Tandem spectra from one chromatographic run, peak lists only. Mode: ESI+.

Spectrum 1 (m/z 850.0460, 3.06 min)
```
299.9309|22
321.1756|15
411.9397|16
433.1023|15
440.4785|16
467.9929|14
548.1897|17
571.1236|18
675.9813|30
679.0850|17
808.0012|100
809.0059|47
847.3137|23
850.0427|55
```

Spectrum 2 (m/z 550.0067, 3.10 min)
```
116.0649|11
184.0741|12
233.0681|11
282.6882|12
429.1213|12
445.2615|11
453.9486|16
456.7965|11
525.9939|11
526.5078|40
526.9915|100
532.0011|18
547.7199|14
548.2632|13
```

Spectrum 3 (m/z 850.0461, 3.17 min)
```
157.1329|6
319.9371|6
347.9876|8
393.1320|6
471.9532|7
598.1338|8
636.6125|6
654.5600|6
693.4760|6
807.9276|12
808.0032|100
809.0232|13
810.0018|8
850.0472|35
```

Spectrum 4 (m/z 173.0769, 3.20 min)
```
81.0684|11
109.0995|9
122.0196|12
130.9929|13
131.9266|37
132.0028|30
145.0601|21
149.0251|16
149.9380|16
149.9547|10
150.0121|19
155.9972|13
167.9687|9
173.0777|100
```

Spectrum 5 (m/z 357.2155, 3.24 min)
```
86.0939|20
120.0776|21
143.0936|26
217.0176|18
227.1653|22
245.1931|22
250.1539|100
304.1021|17
316.1236|18
318.6569|20
319.1889|19
325.1554|21
332.0769|18
355.2118|16
```

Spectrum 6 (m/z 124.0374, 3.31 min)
```
80.0452|5
99.9451|8
113.9566|3
124.0380|100
```

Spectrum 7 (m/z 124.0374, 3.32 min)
```
80.0490|7
100.9447|7
121.0063|5
124.0371|100
```

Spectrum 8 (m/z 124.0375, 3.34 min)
```
97.9901|4
120.9776|3
124.0370|100
```

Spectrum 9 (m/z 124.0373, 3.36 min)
```
79.0560|6
80.0482|7
99.9475|3
109.0271|4
112.0244|4
113.9619|6
120.9790|4
124.0376|100
```

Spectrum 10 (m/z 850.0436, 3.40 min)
```
224.0798|8
226.1001|10
386.1017|9
386.6765|8
397.0950|8
424.1698|9
437.2037|8
483.0737|8
527.1137|8
555.6022|12
675.9850|22
807.9959|100
808.9953|17
850.0372|27
```

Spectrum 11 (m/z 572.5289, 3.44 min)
```
112.9890|14
126.0900|14
130.9989|19
171.0913|16
239.0511|14
280.1187|14
325.1104|17
333.1379|14
516.0413|14
526.5057|100
526.9942|37
535.4892|19
537.5082|16
567.2887|20
```

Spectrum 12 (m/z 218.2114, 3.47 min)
```
106.0909|9
146.9892|8
151.1413|7
158.0072|6
174.9927|9
175.0844|6
177.0023|15
186.1043|8
189.0296|12
192.0748|7
195.0273|18
200.0740|8
200.2026|7
218.2104|100
```

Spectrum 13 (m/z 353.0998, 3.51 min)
```
86.0954|10
99.0402|12
115.0274|10
137.0464|10
163.0739|11
166.0875|9
182.0458|9
211.1478|14
225.0318|9
299.1752|10
306.1977|8
310.6704|8
351.2851|18
353.1014|100
```

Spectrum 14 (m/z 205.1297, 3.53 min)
```
143.9962|15
147.0487|14
149.0097|14
162.9797|13
164.0584|12
173.0394|21
180.0461|21
181.0511|14
181.9861|23
189.0504|15
194.0396|42
198.9829|12
203.0479|47
205.1280|100
```

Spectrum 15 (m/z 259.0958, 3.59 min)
```
107.0398|11
121.0624|12
131.0009|9
139.0383|48
149.0130|7
153.0554|12
162.1031|7
193.1352|7
195.0252|9
202.9976|7
223.0474|13
231.0842|8
244.1005|8
259.0966|100
```

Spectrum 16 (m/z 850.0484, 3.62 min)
```
244.0201|9
245.9448|10
287.1310|9
310.9861|13
509.2374|11
604.1712|13
675.9761|12
715.5783|9
807.1161|13
807.9988|100
809.0073|30
848.2610|12
848.3704|13
850.0480|39
```

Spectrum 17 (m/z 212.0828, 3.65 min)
```
127.0403|12
131.0513|11
144.0004|12
149.9410|10
165.0578|11
169.0413|9
181.9709|9
183.0207|14
185.9978|9
201.0997|10
203.0778|14
205.0184|15
210.1097|14
212.0819|100
```

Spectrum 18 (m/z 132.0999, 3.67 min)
```
86.0929|100
97.9877|8
112.0179|14
113.9638|9
114.0587|10
121.9895|5
132.0991|93
```

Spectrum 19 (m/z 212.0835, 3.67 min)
```
121.0717|7
125.9833|7
136.0508|7
140.0337|7
147.1172|7
149.0088|6
149.1014|11
166.1210|11
179.1000|7
185.0639|7
201.1012|6
205.0133|14
206.0384|10
212.0836|100
```

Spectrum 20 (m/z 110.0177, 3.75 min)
```
87.0001|34
96.0075|100
98.0106|24
101.0185|26
104.0375|17
108.0568|11
```

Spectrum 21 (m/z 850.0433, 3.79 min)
```
201.9330|10
209.0607|12
245.9404|11
349.1813|9
391.9453|9
502.1594|10
558.6092|11
675.9722|13
693.9888|10
801.4028|10
808.0008|100
808.9984|17
814.2711|10
850.0449|26
```

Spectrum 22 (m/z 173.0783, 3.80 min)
```
106.9899|13
122.0124|9
130.0134|15
131.9260|10
149.9393|31
150.0169|35
157.0132|11
167.0049|6
167.9592|11
173.0771|100
```

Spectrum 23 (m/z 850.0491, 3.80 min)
```
205.0511|13
265.0967|16
310.0822|22
382.2162|15
440.1951|15
453.6939|19
543.9543|15
562.7057|13
583.9709|13
655.9736|16
724.1388|14
807.9961|100
809.0216|44
850.0451|100
```

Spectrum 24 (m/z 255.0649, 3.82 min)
```
89.0559|8
123.1137|9
136.9685|8
141.0080|14
149.0097|11
157.0955|8
182.1315|14
198.0635|8
210.9257|13
223.1200|9
224.0745|9
231.0575|9
237.1568|8
255.0682|100
```

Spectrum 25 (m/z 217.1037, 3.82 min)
```
84.9550|15
120.9012|10
131.0027|15
150.9716|15
173.9823|10
176.9275|12
176.9966|12
178.0499|13
182.0476|11
188.0567|13
192.9989|25
210.9693|11
211.1298|12
217.1054|100
```

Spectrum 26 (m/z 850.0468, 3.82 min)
```
303.1031|9
451.9584|11
477.4531|11
512.8080|10
578.4771|10
606.7856|11
607.6014|10
662.6208|9
755.7297|10
800.4039|10
801.6497|12
807.9996|100
809.0213|11
850.0447|22
```

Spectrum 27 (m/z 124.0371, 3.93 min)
```
80.0445|6
99.0236|6
99.9459|5
124.0381|100
```

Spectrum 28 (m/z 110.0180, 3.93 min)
```
76.9967|55
86.0051|39
86.9981|91
96.0068|100
99.0129|79
108.1248|31
110.0202|69
```

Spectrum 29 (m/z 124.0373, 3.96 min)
```
112.0230|6
113.9601|12
114.0232|6
124.0375|100
```

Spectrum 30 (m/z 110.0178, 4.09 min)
```
87.0026|100
90.0045|23
98.0044|20
99.0099|39
```

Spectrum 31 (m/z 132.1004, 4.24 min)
```
86.0943|100
89.0410|11
90.9022|9
98.0164|9
102.9491|13
111.0165|9
112.0308|19
113.9635|4
114.0539|6
132.0995|86
```

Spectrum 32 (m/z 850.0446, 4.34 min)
```
187.0542|9
311.2053|8
315.1345|10
329.1576|8
407.2123|8
514.7944|11
520.6901|9
543.9489|9
675.9805|10
743.1455|9
808.0016|100
809.0069|13
829.3120|9
850.0524|31
```

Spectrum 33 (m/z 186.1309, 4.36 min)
```
83.0833|15
97.9929|15
99.0594|11
145.1039|11
149.0220|15
153.0009|12
158.0114|20
162.9976|15
163.1143|100
164.0245|14
169.1332|12
174.0798|12
181.1278|27
186.1284|21
```

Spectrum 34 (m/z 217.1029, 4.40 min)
```
80.9415|10
121.0934|10
151.9334|10
152.9305|9
176.0240|9
177.0085|13
178.9871|11
180.9831|8
190.0873|10
191.0629|12
193.0885|11
199.1075|8
202.0062|10
217.1035|100
```

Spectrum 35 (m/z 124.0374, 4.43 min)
```
84.9571|5
100.9370|3
113.9635|10
124.0369|100
```

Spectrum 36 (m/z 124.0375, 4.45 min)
```
84.9591|3
101.1314|2
105.0453|4
124.0373|100
```

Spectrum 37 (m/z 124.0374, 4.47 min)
```
80.0449|4
99.9441|3
115.9610|5
122.0250|4
124.0372|100
```

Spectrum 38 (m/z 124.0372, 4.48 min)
```
100.9461|4
112.0416|6
124.0370|100
```

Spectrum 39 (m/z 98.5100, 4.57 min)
```
86.5019|7
87.0027|32
89.5050|17
94.4756|4
96.0114|11
96.2155|6
97.0042|15
98.5100|100
```

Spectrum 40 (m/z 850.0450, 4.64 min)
```
236.9592|8
339.2320|8
499.1607|6
549.2075|10
563.9919|9
566.0469|6
662.2167|7
675.9785|11
722.3257|7
807.8519|7
808.0003|100
808.9848|9
823.2725|7
843.8782|7
```

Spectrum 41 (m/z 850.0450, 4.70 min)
```
86.0941|9
156.0800|12
172.1206|9
294.0926|8
520.2770|8
600.1367|9
620.6132|8
629.1991|8
655.6674|9
749.3975|9
807.9989|100
809.0114|21
848.4073|10
850.0499|26
```

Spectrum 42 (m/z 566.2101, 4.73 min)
```
371.2601|4
409.2049|11
410.2017|6
427.2159|36
428.2094|12
445.2269|55
446.2276|16
463.2347|13
464.2350|11
525.1838|16
526.1853|7
543.1949|100
544.1991|28
545.1902|10
```

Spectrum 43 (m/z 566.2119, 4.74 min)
```
339.1672|6
409.2024|12
410.2018|7
427.2191|29
428.2207|16
445.2275|52
446.2257|15
463.2379|13
525.1802|17
526.1835|6
543.1929|100
544.1939|21
546.2026|6
563.3564|6
```

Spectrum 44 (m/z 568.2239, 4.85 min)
```
393.2088|26
394.2150|8
411.2216|61
412.2246|17
429.2308|48
430.2370|17
447.2404|32
448.2478|8
465.2496|8
527.1964|63
528.2049|19
545.2087|100
546.2101|31
547.2131|11
```

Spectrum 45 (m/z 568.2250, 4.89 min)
```
393.2106|31
411.2207|55
429.2339|36
430.2352|13
447.2417|35
448.2443|12
465.2542|11
491.1741|8
509.1854|12
527.1974|59
528.2012|15
545.2100|100
546.2121|21
547.2073|11
```

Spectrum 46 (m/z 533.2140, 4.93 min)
```
142.9371|73
329.0284|6
414.2633|7
415.3198|14
417.2439|14
435.2439|7
487.1931|6
497.2031|9
513.2263|7
515.2084|20
530.3727|11
531.3449|7
531.3707|7
533.2190|100
```

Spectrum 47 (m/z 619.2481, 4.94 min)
```
355.2684|12
411.2213|42
412.2259|19
420.3148|13
429.2252|29
447.2401|51
448.2552|14
461.1781|12
509.1737|16
527.1968|100
528.2022|14
545.2040|47
546.2068|21
619.2480|62
```

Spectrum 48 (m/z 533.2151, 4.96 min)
```
142.9387|70
157.0017|11
181.1113|8
195.1037|8
284.1598|9
413.1501|12
415.3156|21
465.2515|14
481.9216|9
511.0211|11
512.0161|8
530.3519|28
531.3391|19
533.2133|100
```

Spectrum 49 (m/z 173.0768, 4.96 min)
```
113.0959|8
117.0532|12
130.0123|20
131.9991|15
149.0074|14
149.9364|11
155.1026|9
156.9772|6
157.0005|5
167.0232|14
173.0762|100
```

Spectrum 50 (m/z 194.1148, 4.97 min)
```
89.0547|5
93.0665|5
123.1172|10
135.0437|23
145.0262|11
145.0672|6
149.1297|6
150.0722|7
159.1194|5
169.9647|7
179.0342|5
184.9920|5
192.1284|6
194.1161|100
```

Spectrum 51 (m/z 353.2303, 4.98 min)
```
129.0673|12
205.0072|10
234.1456|11
248.0423|13
254.2028|12
257.9135|12
263.1737|12
275.2098|17
282.1186|12
313.3114|12
322.1439|12
349.2520|11
351.7025|11
353.2269|100
```

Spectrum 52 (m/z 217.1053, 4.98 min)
```
132.9557|8
133.9250|10
148.0154|10
149.9788|9
169.9484|9
174.1188|10
177.0067|7
184.9659|8
185.0873|8
186.0054|13
197.1171|9
210.0273|10
213.0598|5
217.1051|100
```

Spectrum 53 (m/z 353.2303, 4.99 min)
```
99.0744|16
135.1140|15
155.0832|14
156.1685|18
185.0688|18
211.0997|15
212.1029|18
221.1510|14
227.1794|17
241.1343|15
292.1001|16
311.1891|19
321.1776|22
353.2263|100
```

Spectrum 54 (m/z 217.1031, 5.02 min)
```
81.0667|81
132.0150|81
135.9387|100
147.0467|55
149.0093|45
152.0843|64
163.0293|81
167.0076|60
170.0764|40
184.1278|62
187.0831|69
192.9529|71
193.9998|48
209.0620|57
```

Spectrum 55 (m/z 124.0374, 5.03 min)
```
78.0330|7
79.0530|5
84.0075|6
113.9654|6
124.0386|100
```

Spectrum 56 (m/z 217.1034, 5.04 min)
```
131.0018|17
140.0691|11
151.0402|10
151.9332|10
172.0589|10
174.9611|10
177.0012|7
190.0795|9
199.1271|4
202.9707|12
206.1287|14
217.1015|100
```

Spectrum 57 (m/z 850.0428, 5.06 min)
```
131.0545|6
223.1311|7
281.1998|6
356.1612|6
496.1323|6
497.1410|7
543.9611|8
613.7096|6
675.9908|8
758.1689|6
808.0033|100
808.9872|12
809.0670|6
850.0457|32
```

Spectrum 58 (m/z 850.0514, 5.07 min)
```
229.0856|8
257.9521|10
299.9325|8
435.3290|8
436.1713|12
525.2029|8
569.7067|8
589.1702|9
592.8185|9
660.1792|8
808.0075|100
809.0101|25
847.4397|9
850.0446|32
```

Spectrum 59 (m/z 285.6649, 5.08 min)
```
135.1140|19
145.0996|22
149.1289|21
185.0876|22
197.1006|26
206.1018|30
215.1195|48
224.1207|75
233.1331|47
242.1343|48
251.1438|77
260.1448|65
272.1562|100
274.1569|23
```

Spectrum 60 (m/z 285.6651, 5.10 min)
```
119.0808|13
145.0990|12
207.0552|10
215.1169|66
224.1248|100
233.1292|70
242.1364|46
251.1419|13
253.1102|10
260.1452|61
263.1491|26
272.1578|40
274.1561|15
283.1675|9
```

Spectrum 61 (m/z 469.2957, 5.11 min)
```
355.2618|63
373.2754|28
410.2564|40
410.7643|35
411.2201|28
419.2634|53
419.7640|29
428.2669|41
429.2279|67
446.2822|63
447.2417|100
457.7897|84
458.2875|29
465.2542|77
```

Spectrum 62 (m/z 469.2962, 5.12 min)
```
355.2645|78
373.2724|30
410.2558|33
411.2216|36
419.2614|55
428.2680|32
429.2343|87
446.2787|67
446.7811|34
447.2425|86
457.7873|89
458.2911|51
465.2518|100
466.2566|34
```

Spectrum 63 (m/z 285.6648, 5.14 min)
```
168.0590|14
197.1148|17
206.1168|15
215.1197|52
224.1245|100
233.1278|81
242.1385|41
251.1396|84
254.1478|18
260.1469|71
263.1542|31
272.1510|57
274.1570|64
283.1638|27
```

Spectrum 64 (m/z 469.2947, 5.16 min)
```
81.0681|17
149.1281|26
159.1179|48
161.1335|19
189.1697|19
201.1641|17
355.2620|24
373.2770|17
419.7714|23
431.2799|31
446.7801|23
447.2421|45
466.2505|16
467.3192|100
```

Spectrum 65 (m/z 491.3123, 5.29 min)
```
273.1667|16
314.1978|13
363.6711|13
388.6887|13
410.2727|16
435.2692|14
436.3107|15
445.7413|15
455.2905|15
473.3058|31
474.3031|29
489.2125|18
489.2539|12
491.3105|100
```

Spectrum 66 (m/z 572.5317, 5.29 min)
```
131.0014|11
160.0902|11
219.0452|10
276.2537|10
353.2694|9
383.2944|9
413.1529|10
426.7541|10
480.1101|13
510.7063|10
526.5100|100
528.3066|9
543.5028|9
547.7909|9
```

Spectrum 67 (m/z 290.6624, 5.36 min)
```
145.0486|11
154.9899|23
187.1434|11
200.0836|13
202.1111|19
206.9806|11
213.1146|12
225.0820|14
246.9877|11
269.1414|11
273.1359|18
276.1943|15
278.1411|19
279.1556|100
```

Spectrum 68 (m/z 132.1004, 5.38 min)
```
86.0936|76
112.0254|13
113.9624|5
118.0289|6
122.0132|7
132.0988|100
```

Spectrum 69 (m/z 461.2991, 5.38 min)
```
161.1319|9
274.1426|10
337.1741|28
338.1745|10
339.2211|11
375.2398|10
377.2358|7
389.2597|7
405.2326|11
432.2312|6
433.2952|6
447.2193|7
459.2347|11
461.3002|100
```

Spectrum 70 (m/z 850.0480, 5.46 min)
```
141.1022|9
151.1148|10
299.9272|13
307.8992|11
398.1180|10
531.4049|9
675.9771|19
742.4873|9
759.7714|9
775.1279|10
807.9326|13
808.0037|100
808.9982|31
850.0464|62
```

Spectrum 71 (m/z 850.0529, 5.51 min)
```
311.1760|9
313.0966|8
364.1419|9
405.2544|8
543.9726|16
569.5015|8
675.9738|11
678.5228|13
804.9374|9
807.9988|100
808.9995|11
809.9938|10
847.4647|10
850.0544|29
```

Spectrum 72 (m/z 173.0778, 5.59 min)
```
97.9648|8
112.1096|10
125.9639|10
130.9719|9
131.9294|26
131.9965|28
132.0228|12
132.9522|11
139.0115|9
149.9414|44
150.0134|21
153.9587|9
167.9461|10
173.0780|100
```

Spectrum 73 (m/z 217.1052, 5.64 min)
```
99.0784|11
131.0018|21
133.9706|8
134.0403|13
149.0090|16
155.9996|11
157.0092|11
157.0856|15
167.0214|9
177.0099|18
185.0442|11
193.9755|13
202.1379|16
217.1026|100
```

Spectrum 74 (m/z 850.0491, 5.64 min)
```
373.2130|20
379.2807|14
473.3142|13
523.0742|11
558.6484|12
573.2957|12
675.9714|16
689.3508|12
724.3851|12
741.7444|16
784.0349|13
807.9946|100
809.0150|27
850.0430|32
```

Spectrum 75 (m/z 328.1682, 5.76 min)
```
135.1165|13
268.1301|24
280.0644|15
305.1576|19
310.1337|24
314.1432|18
316.6610|100
317.1582|97
317.6674|15
318.6662|16
319.0917|14
319.3121|14
324.1229|17
328.1653|13
```

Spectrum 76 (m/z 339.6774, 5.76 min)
```
123.0856|4
176.0802|3
186.0674|3
187.1479|5
192.0994|4
215.0704|4
270.1398|4
305.1519|34
316.6599|100
317.1609|28
317.6684|5
319.6689|5
328.1686|23
328.6715|10
```

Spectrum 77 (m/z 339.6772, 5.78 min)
```
145.0970|8
215.0634|6
236.1295|5
241.1364|5
287.1443|7
305.1530|35
309.1378|6
316.6615|100
317.1657|42
317.6611|6
318.1675|6
328.1697|31
329.1682|8
338.1645|9
```

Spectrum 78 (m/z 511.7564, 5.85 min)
```
173.1291|5
175.1486|8
203.1788|5
225.0830|5
279.0412|11
280.0668|6
363.3048|5
481.0832|13
490.9587|5
491.2429|12
500.2471|100
500.7470|43
501.2459|11
501.7413|5
```

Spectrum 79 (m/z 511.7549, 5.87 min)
```
85.0262|16
121.1001|8
140.9837|12
185.0142|12
199.1534|12
223.0100|8
279.0417|15
280.0657|9
481.0847|27
491.2394|10
491.7355|11
500.2487|100
500.7473|67
501.2591|10
```

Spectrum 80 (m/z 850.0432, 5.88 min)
```
141.1030|7
147.1168|8
274.0759|8
287.1709|8
359.9418|7
452.9622|7
483.3393|8
543.9647|21
638.9685|8
675.9783|12
807.9996|100
809.0004|21
841.4166|8
850.0555|23
```

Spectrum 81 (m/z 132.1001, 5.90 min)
```
86.0942|84
87.1006|22
120.0151|9
122.0219|7
123.9586|7
132.1014|100
```

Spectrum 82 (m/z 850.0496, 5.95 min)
```
277.1261|13
319.9392|11
350.1265|11
511.8376|10
563.9749|11
578.2173|10
599.2336|12
612.3226|10
640.9232|10
675.9876|13
681.6980|11
807.9992|100
809.0054|47
850.0487|52
```

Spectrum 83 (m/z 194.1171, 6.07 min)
```
89.0598|7
109.9578|6
112.0292|8
135.0405|45
148.0024|6
149.0110|5
149.9624|6
156.9756|6
159.0851|8
168.0341|7
172.9767|5
191.1101|6
194.1147|100
```

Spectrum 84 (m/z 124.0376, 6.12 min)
```
80.0459|2
112.0234|3
124.0381|100
```

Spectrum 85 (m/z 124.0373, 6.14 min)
```
77.0131|4
84.9576|5
113.9597|3
118.0325|3
124.0380|100
```

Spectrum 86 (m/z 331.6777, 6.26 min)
```
109.0991|36
209.1013|28
234.1473|23
247.1311|21
270.1375|37
279.1430|21
279.2325|27
308.6638|71
309.1588|24
317.6658|23
318.1721|45
320.1686|100
320.6684|62
329.1737|44
```

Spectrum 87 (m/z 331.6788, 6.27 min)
```
121.1004|33
173.0631|17
184.0934|19
256.1382|17
270.1409|33
279.1452|19
297.2350|34
308.6649|41
313.2804|18
317.6657|54
318.1764|19
320.1686|100
320.6702|62
329.1754|19
```

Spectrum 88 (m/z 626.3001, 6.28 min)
```
557.2817|13
558.2798|9
575.2121|10
575.2950|41
576.2938|21
593.2982|47
594.3020|9
600.3113|10
603.2819|100
603.4289|10
604.2861|47
605.2920|20
621.3047|21
623.4186|9
```

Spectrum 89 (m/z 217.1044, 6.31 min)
```
125.0925|10
151.9339|6
167.0221|8
169.1018|13
177.0041|34
189.1110|12
201.2048|7
212.0954|12
213.0005|12
215.2561|7
217.1018|100
```

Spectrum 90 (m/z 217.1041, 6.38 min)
```
83.0786|8
121.0918|9
167.0243|9
169.1074|11
174.9541|8
176.0672|9
177.0358|8
180.0966|10
186.0600|11
188.1241|8
208.1153|14
211.0113|14
212.9911|18
217.1061|100
```

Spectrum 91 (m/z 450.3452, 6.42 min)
```
133.0641|12
187.9921|13
193.0656|14
210.9597|13
309.2399|19
321.1163|15
325.1153|13
360.8775|16
363.1412|14
371.7228|26
409.1625|14
419.3298|14
432.3259|16
450.3407|100
```

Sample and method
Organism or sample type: Mus musculus
Acquired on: maXis
Preparation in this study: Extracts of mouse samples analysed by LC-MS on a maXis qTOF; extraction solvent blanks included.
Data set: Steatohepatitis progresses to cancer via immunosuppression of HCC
